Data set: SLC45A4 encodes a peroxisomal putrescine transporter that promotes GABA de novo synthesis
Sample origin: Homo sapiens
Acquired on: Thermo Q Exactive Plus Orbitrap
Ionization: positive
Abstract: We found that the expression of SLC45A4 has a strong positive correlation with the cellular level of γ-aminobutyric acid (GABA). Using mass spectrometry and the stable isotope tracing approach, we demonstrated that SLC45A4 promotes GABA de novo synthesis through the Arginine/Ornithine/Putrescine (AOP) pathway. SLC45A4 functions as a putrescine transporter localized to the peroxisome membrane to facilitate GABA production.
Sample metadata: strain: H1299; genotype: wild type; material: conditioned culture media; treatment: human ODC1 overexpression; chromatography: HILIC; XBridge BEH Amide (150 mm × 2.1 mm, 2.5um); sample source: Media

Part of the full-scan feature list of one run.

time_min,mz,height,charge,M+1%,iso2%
3.38,610.932,1.7e5,-,-,-
3.38,593.905,9.0e4,-,-,-
3.38,668.822,6.9e4,-,-,-
3.38,328.212,5.2e4,-,-,-
3.38,199.073,4.9e4,-,-,-
3.38,234.170,4.7e4,-,-,-
3.39,179.057,4.8e4,-,-,-
3.39,207.124,4.6e4,-,-,-
3.39,323.197,5.0e4,-,-,-
3.39,209.129,5.0e4,-,-,-
3.40,95.025,4.8e4,-,-,-
3.40,115.076,4.4e4,-,-,-
3.40,138.055,5.1e4,-,-,-
3.40,722.017,4.8e4,-,-,-
3.40,344.207,4.7e4,-,-,-
3.41,249.073,1.6e5,-,-,-
3.41,198.062,7.0e4,-,-,-
3.41,116.071,5.9e4,-,-,-
3.41,130.061,5.6e4,-,-,-
3.41,269.089,5.1e4,-,-,-
3.41,291.253,4.5e4,-,-,-
3.42,174.957,1.4e5,-,-,-
3.42,183.051,1.3e5,-,-,-
3.42,217.980,1.2e5,-,-,-
3.42,718.022,1.0e5,-,-,-
3.42,152.057,8.4e4,-,-,-
3.42,143.057,8.3e4,-,-,-
3.42,140.046,8.3e4,-,-,-
3.42,223.046,5.9e4,-,-,-
3.42,222.062,5.7e4,-,-,-
3.42,276.196,5.0e4,-,-,-
3.42,229.957,4.8e4,-,-,-
3.42,137.046,2.4e5,-,-,-
3.42,221.078,1.8e5,-,-,-
3.42,139.062,9.4e4,-,-,-
3.42,241.095,7.7e4,-,-,-
3.42,219.976,4.8e4,-,-,-
3.42,650.396,4.6e4,-,-,-
3.43,256.264,5.9e4,-,-,-
3.43,215.983,2.3e5,-,-,-
3.43,226.144,6.7e4,-,-,-
3.43,243.064,5.9e4,-,-,-
3.43,188.128,5.4e4,-,-,-
3.43,178.072,4.4e4,-,-,-
3.44,203.068,2.5e5,-,-,-
3.44,297.217,1.3e5,-,-,-
3.44,182.067,1.2e5,-,-,-
3.44,176.953,5.3e4,-,-,-
3.44,235.118,5.2e4,-,-,-
3.44,274.201,1.3e5,-,-,-
3.44,209.987,7.7e4,-,-,-
3.44,189.074,7.4e4,-,-,-
3.44,180.873,4.4e4,-,-,-
3.44,192.123,4.4e4,-,-,-
3.45,113.046,1.1e5,-,-,-
3.45,226.034,6.5e4,-,-,-
3.45,155.076,5.7e4,-,-,-
3.46,86.061,4.3e4,-,-,-
3.47,206.101,1.0e5,-,-,-
3.47,175.097,4.5e4,-,-,-
3.47,152.071,4.3e4,-,-,-
3.47,232.023,6.8e4,-,-,-
3.47,153.091,5.2e4,-,-,-
3.48,159.092,2.2e5,-,-,-
3.48,214.943,8.0e4,-,-,-
3.48,82.946,5.6e4,-,-,-
3.48,216.940,5.1e4,-,-,-
3.49,249.050,1.6e5,-,-,-
3.49,254.005,1.2e5,-,-,-
3.49,269.016,1.1e5,-,-,-
3.49,264.061,8.9e4,-,-,-
3.49,322.213,5.3e4,-,-,-
3.49,187.058,4.8e4,-,-,-
3.49,141.066,4.7e4,-,-,-
3.50,247.034,8.3e4,-,-,-
3.50,366.140,6.6e4,-,-,-
3.50,400.254,5.1e4,-,-,-
3.50,126.066,4.3e4,-,-,-
3.51,238.165,4.8e4,-,-,-
3.51,231.084,1.2e5,-,-,-
3.51,275.110,8.7e4,-,-,-
3.51,685.849,8.4e4,-,-,-
3.51,242.100,5.4e4,-,-,-
3.51,225.196,4.6e4,-,-,-
3.52,540.890,2.2e5,1,19,-
3.52,573.912,1.5e5,-,-,-
3.52,512.896,1.2e5,-,-,-
3.52,556.886,1.2e5,-,-,-
3.52,589.941,1.2e5,-,-,-
3.52,596.915,1.1e5,-,-,-
3.52,568.922,7.3e4,-,-,-
3.52,338.108,5.4e4,-,-,-
3.52,345.931,4.7e4,-,-,-
3.52,567.942,2.6e5,1,17,-
3.52,478.861,1.8e5,-,-,-
3.52,611.943,1.7e5,-,-,-
3.52,577.872,1.4e5,-,-,-
3.52,570.918,8.5e4,-,-,-
3.52,600.923,7.8e4,-,-,-
3.52,828.677,7.5e4,-,-,-
3.52,608.937,6.5e4,-,-,-
3.52,476.865,6.0e4,-,-,-
3.52,930.709,5.8e4,-,-,-
3.52,531.889,4.8e4,-,-,-
3.52,656.949,4.7e4,-,-,-
3.52,548.917,4.7e4,-,-,-
3.52,631.965,4.5e4,-,-,-
3.53,593.906,1.5e5,1,32,-
3.53,495.869,1.5e5,-,-,-
3.53,586.964,1.3e5,-,-,-
3.53,668.823,1.3e5,-,-,-
3.53,657.945,8.0e4,-,-,-
3.53,583.896,6.1e4,-,-,-
3.53,369.223,5.2e4,-,-,-
3.53,157.076,4.8e4,-,-,-
3.53,304.903,4.6e4,-,-,-
3.53,169.127,4.5e4,-,-,-
3.53,213.160,4.4e4,-,-,-
3.54,564.890,5.7e4,-,-,-
3.54,297.936,5.1e4,-,-,-
3.55,201.073,1.1e5,-,-,-
3.55,504.338,5.3e4,-,-,-
3.55,312.166,4.8e4,-,-,-
3.56,324.275,4.7e4,-,-,-
3.56,209.139,4.5e4,-,-,-
3.56,403.101,5.1e4,-,-,-
3.56,73.029,4.4e4,-,-,-
3.61,121.040,4.4e4,-,-,-
3.63,222.149,4.6e4,-,-,-
3.66,135.114,1.2e5,-,-,-
3.66,130.098,6.2e4,-,-,-
3.70,118.066,8.8e4,-,-,-
3.70,121.084,1.1e5,-,-,-
3.70,139.018,4.9e4,-,-,-
3.71,460.312,4.4e4,-,-,-
3.71,103.055,1.0e5,-,-,-
3.74,163.100,4.3e4,-,-,-
3.74,574.912,2.1e5,1,28,-
3.74,595.914,2.1e5,-,-,-
3.74,610.932,1.7e5,-,-,-
3.74,495.869,1.4e5,-,-,-
3.74,668.823,1.3e5,-,-,-
3.74,599.915,1.3e5,-,-,-
3.74,556.886,1.2e5,-,-,-
3.74,533.887,1.0e5,-,-,-
3.74,574.938,9.1e4,-,-,-
3.74,616.918,6.5e4,-,-,-
3.74,685.849,6.4e4,-,-,-
3.74,592.940,5.9e4,-,-,-
3.74,672.409,5.6e4,-,-,-
3.74,266.175,5.1e4,-,-,-
3.75,567.942,1.8e5,-,-,-
3.75,613.944,1.2e5,-,-,-
3.75,551.917,4.7e4,-,-,-
3.75,86.061,4.7e4,-,-,-
3.75,124.024,4.4e4,-,-,-
3.75,512.896,1.3e5,-,-,-
3.75,345.931,5.8e4,-,-,-
3.76,523.863,4.5e4,-,-,-
3.76,256.014,1.9e5,-,-,-
3.76,581.916,5.5e4,-,-,-
3.76,631.965,4.5e4,-,-,-
3.77,185.129,4.6e4,-,-,-
3.77,389.258,4.3e4,-,-,-
3.78,203.996,7.3e4,-,-,-
3.78,226.034,5.8e4,-,-,-
3.78,282.155,5.3e4,-,-,-
3.78,564.890,5.2e4,-,-,-
3.78,416.249,4.8e4,-,-,-
3.78,295.159,4.4e4,-,-,-
3.78,596.916,7.9e4,-,-,-
3.79,146.019,5.0e4,-,-,-
3.80,242.053,5.0e4,-,-,-
3.81,183.062,5.4e4,-,-,-
3.81,267.172,4.6e4,-,-,-
3.82,183.010,9.3e4,-,-,-
3.84,178.994,5.4e4,-,-,-
3.84,338.108,4.5e4,-,-,-
3.85,158.013,4.6e4,-,-,-
3.86,140.068,6.1e4,-,-,-
3.87,226.144,4.5e4,-,-,-
3.87,200.034,1.2e5,-,-,-
3.88,205.994,4.4e4,-,-,-
3.89,550.915,2.7e5,-,-,-
3.89,539.883,2.6e5,-,-,-
3.89,536.886,2.0e5,-,-,-
3.89,593.938,2.0e5,-,-,-
3.89,577.872,1.6e5,-,-,-
3.89,573.912,1.5e5,-,-,-
3.89,668.823,1.4e5,-,-,-
3.89,589.962,1.3e5,-,-,-
3.89,657.945,1.3e5,-,-,-
3.89,586.964,1.2e5,-,-,-
3.89,617.887,1.0e5,-,-,-
3.89,593.904,9.6e4,-,-,-
3.89,184.057,5.4e4,-,-,-
3.89,223.059,5.0e4,-,-,-
3.89,616.917,4.9e4,-,-,-
3.89,672.409,4.5e4,-,-,-
3.90,478.860,1.8e5,-,-,-
